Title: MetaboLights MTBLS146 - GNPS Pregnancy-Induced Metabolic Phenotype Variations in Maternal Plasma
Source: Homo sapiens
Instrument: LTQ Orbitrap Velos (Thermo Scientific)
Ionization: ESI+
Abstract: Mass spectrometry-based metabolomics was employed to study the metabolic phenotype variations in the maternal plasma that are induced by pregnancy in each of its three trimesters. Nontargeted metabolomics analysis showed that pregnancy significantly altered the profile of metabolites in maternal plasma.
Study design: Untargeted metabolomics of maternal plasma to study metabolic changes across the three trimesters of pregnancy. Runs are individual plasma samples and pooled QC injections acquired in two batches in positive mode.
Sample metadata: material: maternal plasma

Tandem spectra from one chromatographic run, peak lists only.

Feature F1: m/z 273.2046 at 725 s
# mz,INTENSITY
111.041,3
129.101,7
143.069,75
161.081,100
241.205,17

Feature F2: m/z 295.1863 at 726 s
# mz,INTENSITY
183.064,75
218.934,4
223.164,6
232.896,100
233.937,4
245.247,4
249.207,5
250.100,4
251.007,6
252.232,4
263.283,11
265.140,14
266.177,5
277.251,28
286.916,4

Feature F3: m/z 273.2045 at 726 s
# mz,INTENSITY
111.143,3
143.117,72
161.142,100
228.258,3
241.239,17

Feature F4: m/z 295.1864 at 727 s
# mz,INTENSITY
183.062,64
218.909,3
232.874,100
233.973,5
250.293,6
250.951,3
259.218,4
262.297,5
263.220,12
265.205,5
267.100,5
277.310,20

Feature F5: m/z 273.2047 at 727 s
# mz,INTENSITY
111.151,3
129.062,6
143.072,77
161.097,100
230.184,3
241.196,15

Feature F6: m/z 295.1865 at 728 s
# mz,INTENSITY
183.032,78
223.076,4
232.911,100
233.939,4
249.214,4
250.258,3
251.055,9
252.231,4
253.228,4
254.206,3
258.810,4
264.164,6
265.188,9
267.246,7
277.231,25
280.351,5

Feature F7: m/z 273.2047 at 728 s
# mz,INTENSITY
129.164,6
143.049,76
161.020,100
228.181,4
241.169,17

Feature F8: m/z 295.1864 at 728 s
# mz,INTENSITY
183.007,64
223.078,4
232.855,100
233.904,7
245.250,4
250.977,14
263.173,10
265.200,12
267.124,4
277.247,34
280.282,5

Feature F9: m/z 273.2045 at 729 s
# mz,INTENSITY
129.104,8
143.075,77
161.085,100
229.203,3
241.165,17

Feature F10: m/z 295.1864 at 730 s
# mz,INTENSITY
183.075,48
218.889,3
232.909,100
233.990,5
250.881,11
264.296,6
265.217,8
267.264,4
277.295,23
280.334,4

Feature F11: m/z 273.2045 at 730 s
# mz,INTENSITY
129.093,9
143.056,67
161.084,100
230.251,3
241.215,18

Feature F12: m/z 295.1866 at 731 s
# mz,INTENSITY
183.059,66
218.910,5
223.114,5
232.914,100
237.254,3
250.971,11
252.169,5
263.150,21
264.097,9
265.154,13
267.222,7
286.831,5
